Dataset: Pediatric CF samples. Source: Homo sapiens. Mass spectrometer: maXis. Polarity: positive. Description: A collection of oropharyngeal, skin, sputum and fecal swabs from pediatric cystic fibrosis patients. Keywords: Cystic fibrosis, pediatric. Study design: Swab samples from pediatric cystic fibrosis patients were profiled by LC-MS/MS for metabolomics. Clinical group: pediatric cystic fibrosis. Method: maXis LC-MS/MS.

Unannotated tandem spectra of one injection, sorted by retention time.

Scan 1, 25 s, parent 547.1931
over 60% | 337.1035
5 to 25% | 233.0737, 338.1060
up to 5% | 234.0790

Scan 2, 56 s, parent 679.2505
over 60% | 337.1034, 365.1342
5 to 25% | 338.1062, 366.1455

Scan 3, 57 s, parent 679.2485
over 60% | 365.1357
25 to 60% | 337.1045
5 to 25% | 338.1098, 366.1343
up to 5% | 367.1413

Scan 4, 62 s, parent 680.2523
over 60% | 365.1357
25 to 60% | 337.1041
5 to 25% | 338.1068, 366.1350
up to 5% | 163.0744, 234.0821, 297.1069, 339.1069, 340.9912, 435.2682, 473.0674, 502.2278, 538.7681, 542.7341, 544.9125, 564.7327, 575.0596, 598.4408, 598.9060, 634.0465, 634.1735, 637.3403

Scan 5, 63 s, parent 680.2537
over 60% | 365.1339
25 to 60% | 337.1060
5 to 25% | 338.1075, 366.1390
up to 5% | 203.0057, 259.0435, 303.2090, 365.9781, 366.2943, 367.1431, 372.9752, 389.0896, 416.8113, 428.7821, 459.0597, 462.9262, 518.9092, 536.8693, 564.8201, 578.8881, 615.4688, 634.9603

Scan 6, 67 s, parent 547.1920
over 60% | 337.1036
25 to 60% | 338.1107
5 to 25% | 197.0782, 233.0744, 268.9510, 285.0593, 295.0442, 304.8919, 312.9904, 339.1181, 374.8347, 391.0246, 407.0671, 473.0308, 487.9514
up to 5% | 468.1393

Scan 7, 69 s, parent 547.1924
over 60% | 337.1005
5 to 25% | 233.0774, 314.1213, 338.1058, 353.0648
up to 5% | 129.0509, 271.0129, 317.9934, 318.8296, 326.0506, 332.8682, 333.0868, 339.1051, 407.0550, 417.0887, 467.7832, 488.9054, 505.9254, 517.9514

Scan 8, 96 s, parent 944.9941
over 60% | 337.1019, 365.1332
25 to 60% | 157.1453, 183.1043, 351.1229, 359.2175, 658.9339, 780.7755, 782.9039, 827.4207, 840.4904, 844.8406

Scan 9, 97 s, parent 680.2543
over 60% | 337.1020, 365.1350
5 to 25% | 338.1068, 366.1384
up to 5% | 164.9220, 339.1063, 344.9648, 351.8626, 365.2049, 368.3729, 393.0701, 489.0991, 557.1009, 570.8731, 580.6182, 620.3499, 622.9888, 664.8776

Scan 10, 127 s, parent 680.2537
over 60% | 365.1324
25 to 60% | 337.1004, 366.1371
5 to 25% | 338.1035, 474.9287
up to 5% | 243.1043, 318.8361, 343.0517, 367.1384, 407.0534, 444.7508, 554.8444

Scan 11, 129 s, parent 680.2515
over 60% | 365.1374
25 to 60% | 337.1044
5 to 25% | 338.1063, 366.1412
up to 5% | 163.0700, 183.1004, 222.8743, 283.0059, 308.8834, 339.0979, 367.1465, 391.0823, 418.7483, 469.0627, 486.8112, 570.7931, 574.8669, 597.0764, 664.7185, 668.9668

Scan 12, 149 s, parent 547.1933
over 60% | 337.1037
5 to 25% | 233.0763, 234.0798, 331.1148, 338.1032, 339.1146, 352.9257, 363.0031, 365.1337, 367.1309, 372.9680, 377.9460, 399.0721, 407.0564, 428.0096, 438.7843, 442.9669, 444.7805, 467.0224, 468.0412, 469.0556, 527.5227

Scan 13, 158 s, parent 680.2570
over 60% | 337.1018, 365.1346
5 to 25% | 338.1034, 366.1363
up to 5% | 150.0640, 163.0730, 181.0808, 213.0360, 365.1924, 366.2812, 370.7853, 375.9951, 381.1038, 406.8698, 415.9382, 418.8945, 426.8401, 519.9202, 540.9984, 547.0925, 566.7935, 638.8698

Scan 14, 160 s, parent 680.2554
over 60% | 365.1330
25 to 60% | 337.1026, 366.1357
5 to 25% | 338.1023
up to 5% | 328.9538, 342.8990, 365.0845, 365.1982, 367.1395, 368.3311, 369.0340, 391.0730, 394.9144, 401.1705, 469.0585, 486.6903, 492.7778, 498.8987, 504.8936, 522.6002, 552.2239, 631.7964

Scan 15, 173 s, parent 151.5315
over 60% | 135.1040
5 to 25% | 120.0820, 128.9480, 134.0976, 136.1058, 137.1052
up to 5% | 94.0483, 95.0474, 103.0534, 106.0342, 121.0668, 134.9370, 149.9701

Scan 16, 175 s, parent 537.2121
over 60% | 337.1040
5 to 25% | 185.0656, 225.0906, 265.0623, 267.0847, 325.0858, 337.1503, 338.1091, 339.1052, 345.0125, 365.1401, 372.0935, 414.9280, 440.9245, 463.3118
up to 5% | 181.0521, 215.0263, 302.9601, 315.1130, 359.0812, 407.0693, 422.9568

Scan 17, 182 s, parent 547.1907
over 60% | 337.1026
5 to 25% | 233.0771, 315.9760, 338.1057
up to 5% | 145.0346, 150.0677, 177.0627, 199.0435, 234.0843, 269.0651, 279.0791, 307.9123, 311.0347, 312.1606, 317.0712, 326.9984, 338.0090, 339.1046, 385.0649, 419.3834, 457.2229, 472.5590

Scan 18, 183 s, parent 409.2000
over 60% | 391.1940
25 to 60% | 409.2010
5 to 25% | 85.0325, 109.1097, 142.0828, 150.0318, 150.0612, 163.0390, 163.0706, 165.0438, 176.9404, 189.0186, 193.0872, 227.0204, 227.0901, 233.0681, 267.1255, 318.1876, 318.9344, 374.0894, 392.1987, 407.0439

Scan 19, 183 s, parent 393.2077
over 60% | 393.2080
5 to 25% | 131.9642, 135.1210, 137.0975, 141.0502, 149.0262, 154.0592, 157.0154, 158.0918, 167.0675, 184.0203, 184.9886, 193.0493, 214.9559, 217.0775, 233.0859, 272.0248, 293.0860, 307.0641, 330.0907, 332.1352, 337.0247

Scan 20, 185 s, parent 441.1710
over 60% | 441.1728
5 to 25% | 97.0666, 149.0577, 167.0282, 199.0479, 201.0402, 201.0613, 204.0748, 215.1256, 224.8901, 233.0813, 237.1051, 243.0775, 263.0482, 279.2177, 282.9389, 285.0810, 339.9794, 376.0379, 407.0591, 438.2420, 439.2330

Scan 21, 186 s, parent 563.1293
over 60% | 251.1238
25 to 60% | 337.1053, 365.1387
5 to 25% | 106.0651, 181.0818, 192.0456, 219.0215, 249.1155, 252.1284, 252.1474, 267.9970, 288.9723, 311.0014, 333.0361, 342.8726, 366.1395, 403.0901, 441.1667, 443.0944, 517.1211
up to 5% | 174.0539, 505.1563

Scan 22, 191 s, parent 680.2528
over 60% | 365.1354
25 to 60% | 337.1038
5 to 25% | 338.1060, 366.1382
up to 5% | 141.0137, 243.0968, 244.1086, 255.0566, 340.1101, 341.1252, 346.9799, 367.1398, 401.1076, 428.5039, 467.7068, 542.8287, 551.6802, 571.9833, 677.4031

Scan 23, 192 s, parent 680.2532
over 60% | 365.1338
25 to 60% | 337.1030
5 to 25% | 338.1045, 366.1385
up to 5% | 239.0564, 283.0815, 320.0574, 350.9875, 363.0360, 367.1426, 401.4271, 507.1627, 533.9018, 628.3773

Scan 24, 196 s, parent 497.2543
over 60% | 497.2583
25 to 60% | 479.2475
5 to 25% | 137.0915, 158.0185, 167.0311, 195.0978, 210.8841, 255.0955, 259.0802, 280.0667, 283.1494, 299.1165, 318.9460, 319.1685, 327.0528, 351.8945, 354.9876, 360.9518, 364.9905, 453.1996, 480.2440, 495.2335

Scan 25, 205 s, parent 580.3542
over 60% | 337.1038
25 to 60% | 265.1449, 267.1531, 338.1077
5 to 25% | 89.0582, 167.0751, 169.0464, 181.0445, 195.0371, 205.0807, 207.0992, 220.1354, 235.0295, 266.1464, 268.1587, 304.9765, 315.1149, 339.1146, 367.4375, 404.0204, 431.0220, 467.4402

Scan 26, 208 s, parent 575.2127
over 60% | 337.1035, 365.1338
25 to 60% | 261.1076, 366.1344
5 to 25% | 91.0367, 149.0585, 151.0339, 167.0673, 243.0998, 259.0212, 261.0693, 263.1405, 268.1130, 285.0563, 293.0732, 303.1058, 315.0158, 321.1159, 324.0677, 340.9464, 399.1031, 432.7347

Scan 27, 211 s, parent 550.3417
over 60% | 337.1046
5 to 25% | 80.9476, 181.0494, 189.0601, 233.0779, 234.0794, 247.0477, 249.0596, 249.1093, 267.1577, 287.0765, 310.9567, 338.1073, 340.0478, 365.1387, 377.9899, 385.0255, 387.1204, 398.9700, 410.0485, 412.1672, 416.8746

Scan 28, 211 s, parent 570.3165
over 60% | 570.3171
25 to 60% | 249.1109
up to 5% | 137.0545, 138.0553, 163.0730, 200.0733, 233.1186, 250.1123, 279.0201, 325.0671, 391.0685, 399.1400, 411.1335, 523.2690, 549.1495, 555.0414, 567.3005

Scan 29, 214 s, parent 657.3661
over 60% | 657.3652
25 to 60% | 338.1008
5 to 25% | 97.0256, 137.0502, 151.0388, 166.0446, 224.1037, 224.1453, 259.0987, 317.1314, 337.1002, 347.1592, 367.2092, 393.1872, 422.9536, 428.0423, 445.1684, 451.0894, 492.9995, 533.6107, 571.0660, 655.3944

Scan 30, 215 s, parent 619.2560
over 60% | 619.2645
25 to 60% | 307.1544, 312.1469, 349.1135, 473.2006, 616.3483
5 to 25% | 243.0816, 249.1059, 253.1446, 294.0994, 310.1598, 311.1414, 313.1375, 337.1017, 350.1151, 365.1399, 387.1606, 393.0445, 444.0789, 480.7507, 615.3372, 617.3466

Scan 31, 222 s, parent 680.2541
over 60% | 365.1349
25 to 60% | 337.1035
5 to 25% | 338.1096, 366.1404
up to 5% | 177.1124, 181.0448, 243.0963, 249.1232, 367.1435, 632.3831

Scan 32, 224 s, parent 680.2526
over 60% | 365.1342
25 to 60% | 337.1025
5 to 25% | 338.1056, 366.1364
up to 5% | 181.0549, 243.1196, 284.1019, 337.0551, 338.0746, 339.1079, 353.2079, 365.2241, 367.1619, 474.0244, 523.5699

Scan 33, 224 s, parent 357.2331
over 60% | 163.0766
25 to 60% | 105.0312
5 to 25% | 105.0678, 120.0614, 145.0502, 158.9754, 161.0576, 177.1088, 181.0488, 183.0635, 215.0212, 216.1022, 220.0716, 231.0570, 249.1047, 260.8663, 268.0869, 283.1348, 323.0521, 327.9283, 339.1039, 355.2784

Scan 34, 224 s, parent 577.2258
over 60% | 265.1409, 337.1027, 577.2215
25 to 60% | 267.1568, 365.1306, 366.1386
5 to 25% | 147.0995, 149.0595, 149.9970, 233.0824, 239.0085, 261.1087, 262.1149, 263.1274, 305.1301, 320.6620, 332.6565, 338.1113, 351.2150, 403.1391, 415.4765, 416.0830

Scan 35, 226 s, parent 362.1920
over 60% | 105.0338, 163.0736
5 to 25% | 106.0366, 114.0414, 137.0562, 164.0782, 165.0813, 181.0476, 191.1077, 247.0888, 256.0479, 287.1031, 360.1743
up to 5% | 89.0564, 93.0724, 145.1068, 191.0187, 191.0537, 209.0259, 267.0507, 277.0948, 331.2113

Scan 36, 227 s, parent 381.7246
over 60% | 149.0572, 177.1100, 222.0807, 223.0220, 271.1272, 359.1955
25 to 60% | 117.0881, 127.0445, 133.0850, 167.0709, 207.0520, 214.9177, 221.2361, 237.0983, 239.1477, 241.0724, 255.0324, 269.0881, 282.9937, 284.1338, 351.1825, 355.1030

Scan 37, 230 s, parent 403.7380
over 60% | 133.0841
25 to 60% | 167.0669, 177.1129, 181.0492, 331.1146, 381.6924
5 to 25% | 116.0238, 182.0547, 196.0858, 237.1029, 257.1162, 262.1266, 276.0377, 279.1063, 306.1172, 316.1024, 319.1184, 321.1160, 330.1196, 337.0947, 343.1401, 384.1521

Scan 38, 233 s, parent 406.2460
over 60% | 272.1499
25 to 60% | 273.1492
5 to 25% | 87.0430, 133.0885, 163.1108, 195.0982, 215.0041, 215.0599, 219.0167, 228.1218, 233.0725, 235.1279, 263.0252, 266.0085, 269.2078, 309.0633, 317.0994, 327.1175, 345.1135, 348.0631, 391.0593
up to 5% | 89.0564

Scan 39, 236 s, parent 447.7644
over 60% | 133.0883, 177.1116, 221.1348, 263.0771, 268.0940
25 to 60% | 87.0393, 89.0607, 124.0789, 144.0767, 211.0968, 227.0644, 233.0811, 245.0743, 251.0829, 259.0859, 267.1591, 295.1028, 407.0579
5 to 25% | 142.9355, 197.0929, 265.1025, 269.1175

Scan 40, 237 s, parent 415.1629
over 60% | 245.0688
25 to 60% | 227.0571, 263.0802
5 to 25% | 171.0344, 189.0420, 207.0495, 209.0486, 228.0631, 246.0720, 264.0809, 281.0945
up to 5% | 150.0624, 173.0497, 203.0278, 215.0531, 226.1635, 229.0929, 233.0722, 247.0939, 265.0951, 286.0964, 413.2210

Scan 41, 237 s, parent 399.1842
over 60% | 229.0911, 247.1023
25 to 60% | 211.0879
5 to 25% | 173.0628, 191.0718, 193.0731, 203.1120, 212.0896, 230.0933, 231.0911, 245.0666, 248.1040, 249.1016, 263.0801, 381.1751, 382.1733, 399.1804
up to 5% | 137.0451, 155.0544, 175.0846, 191.1159, 213.0808

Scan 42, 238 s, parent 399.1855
over 60% | 229.0905, 247.0993
25 to 60% | 211.0831, 248.1013, 399.1875
5 to 25% | 86.0980, 98.9778, 133.1036, 169.0716, 173.0648, 191.0774, 193.0706, 197.1151, 209.0495, 227.0569, 230.0902, 231.0863, 245.0694, 249.0984, 263.0766, 353.1852, 381.1722

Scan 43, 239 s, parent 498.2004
over 60% | 107.0493
25 to 60% | 187.1114, 281.1522
5 to 25% | 108.0528, 121.0641, 133.0647, 147.0809, 259.0929, 268.0943, 282.1465, 291.0878, 299.1648, 300.1681, 337.1027, 417.1665, 498.1978
up to 5% | 145.0644, 171.0789, 195.0091, 249.1444, 397.1501, 495.2737

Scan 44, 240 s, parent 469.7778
over 60% | 89.0578, 177.1125
25 to 60% | 107.0510, 124.0893, 131.0833, 133.0835, 134.0878, 149.0700, 159.1027, 177.1522, 215.0765, 261.1092, 268.0935, 279.1216, 291.0880, 306.0920, 317.0833, 334.0740, 337.1010, 372.1565, 377.1765, 451.0417

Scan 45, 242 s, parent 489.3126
over 60% | 233.0778, 279.0680
25 to 60% | 133.0845, 277.1367, 281.1346
5 to 25% | 143.0595, 177.1114, 181.0482, 224.0552, 234.0886, 238.0919, 267.0523, 271.0954, 279.1191, 279.1579, 280.0750, 282.0504, 327.1291, 338.0283, 378.9886, 388.0998, 411.2186

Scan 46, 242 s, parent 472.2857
over 60% | 233.0780, 261.1082
25 to 60% | 263.1255, 265.1386
5 to 25% | 133.0832, 163.0339, 177.1115, 228.0681, 229.0853, 230.0744, 234.0789, 249.0368, 262.1115, 264.1261, 265.1049, 268.1017, 284.0919, 293.0833, 327.0917, 340.1120, 364.1266, 425.9878

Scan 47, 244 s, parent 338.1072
over 60% | 105.0338, 215.0204
25 to 60% | 160.9915, 179.0019, 197.0115, 216.0236, 285.0616
5 to 25% | 106.0362, 145.0157, 149.0592, 163.0267, 180.0034, 181.0360, 198.0128, 199.0453, 201.0035, 207.0521, 217.0251, 225.0623, 267.0537, 268.0531, 286.0686

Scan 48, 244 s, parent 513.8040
over 60% | 233.0770
5 to 25% | 89.0598, 133.0875, 177.1112, 181.0506, 221.1387, 230.0641, 234.0837, 283.0202, 283.1711, 284.0308, 303.1001, 303.1243, 305.1353, 307.1014, 307.1569, 321.1068, 324.0341, 326.1274
up to 5% | 107.0504, 149.0558, 310.0221

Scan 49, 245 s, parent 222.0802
over 60% | 105.0335, 199.0440
5 to 25% | 119.0341, 121.0341, 149.0594, 163.0237, 165.0598, 181.0336, 183.0313, 200.0451, 201.0440, 207.0472
up to 5% | 77.0390, 106.0339, 147.0488, 150.0660, 165.0180, 173.0189, 182.0370, 189.0376, 190.0429, 202.0455

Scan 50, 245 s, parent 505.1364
over 60% | 215.0217, 267.0533, 285.0623, 295.0473, 313.0584
25 to 60% | 197.0119, 249.0416
5 to 25% | 160.9906, 179.0007, 233.0335, 233.0778, 268.0573, 286.0668, 293.1323, 295.1506, 296.0510, 314.0613
up to 5% | 198.0173, 216.0254, 241.0383, 298.0256, 307.0319

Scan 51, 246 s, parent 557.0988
over 60% | 347.0089, 365.0203
25 to 60% | 267.0550, 285.0628
5 to 25% | 89.0587, 133.0840, 181.0461, 197.0132, 215.0225, 233.0753, 241.0368, 249.0369, 286.0696, 303.0629, 329.0091, 347.1410, 348.0205, 348.1479, 349.0104, 366.0186, 367.0245
up to 5% | 221.1353

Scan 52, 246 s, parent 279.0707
over 60% | 199.0439
25 to 60% | 105.0324, 149.0592, 181.0357, 200.0457
5 to 25% | 101.0235, 103.0279, 105.0640, 116.9836, 119.0362, 145.0153, 177.0077, 178.9986, 179.0842, 182.0671, 189.0710, 197.0102, 208.0471, 215.0187, 219.0814, 238.1012, 277.1393

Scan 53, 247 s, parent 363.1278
over 60% | 105.0336
25 to 60% | 149.0602, 163.0705, 186.0628, 215.0259, 258.0770, 267.0529, 285.0623, 353.1058
5 to 25% | 106.0357, 107.0491, 168.0524, 177.0077, 177.0605, 178.9987, 197.0107, 228.0691, 237.0808, 249.0390, 273.0933, 279.1410, 282.0971

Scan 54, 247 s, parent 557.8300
over 60% | 133.0849, 365.0206
25 to 60% | 347.0105
5 to 25% | 89.0617, 144.0768, 155.0969, 177.1140, 178.1157, 188.1064, 221.1383, 233.0728, 283.1774, 346.9704, 347.1721, 348.0127, 349.2095, 351.1811, 351.2104, 366.0229, 367.0169, 533.1613, 549.3193

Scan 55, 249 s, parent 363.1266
over 60% | 105.0318
25 to 60% | 163.0747, 164.0745, 177.0059, 198.0575, 223.0744, 267.0538, 282.1012, 285.0670, 347.0143
5 to 25% | 106.0387, 165.0811, 181.0320, 197.0131, 229.0763, 245.0805, 251.0969, 268.0887, 289.1224, 291.1931, 353.1068, 361.2028

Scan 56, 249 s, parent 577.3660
over 60% | 365.1343
25 to 60% | 366.1366
5 to 25% | 133.0850, 177.1111, 233.0757, 367.1400
up to 5% | 89.0581, 134.0892, 144.0773, 166.0876, 199.1246, 221.1359, 234.0831, 265.1570, 283.1698, 337.1032, 338.1158, 367.2076, 368.9906, 567.2989, 569.3803, 575.7823

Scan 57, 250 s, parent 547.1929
over 60% | 337.1030
5 to 25% | 233.0783, 338.1071
up to 5% | 234.0845, 339.1082

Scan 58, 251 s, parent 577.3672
over 60% | 365.1346
5 to 25% | 233.0760, 261.1089, 263.0921, 337.1023, 366.1347, 367.1381
up to 5% | 89.0596, 102.0664, 133.0844, 175.0973, 177.1099, 221.1381, 243.0967, 243.1486, 267.1150, 267.1529, 338.1010, 365.0244, 376.1077, 405.1512, 471.1324

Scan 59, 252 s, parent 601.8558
over 60% | 133.0856, 177.1107
25 to 60% | 221.1389, 283.1755, 337.1043, 365.1373
5 to 25% | 80.0579, 89.0577, 102.0705, 188.0966, 199.0604, 202.9602, 210.1152, 213.1099, 261.1078, 277.0979, 328.2183, 338.1079, 364.1444, 379.1255, 435.2453, 440.5261

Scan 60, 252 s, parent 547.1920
over 60% | 337.1027
5 to 25% | 233.0773, 338.1069
up to 5% | 149.0621, 215.0196, 234.0858, 235.0822, 337.1879, 338.0155, 339.1024, 347.6504
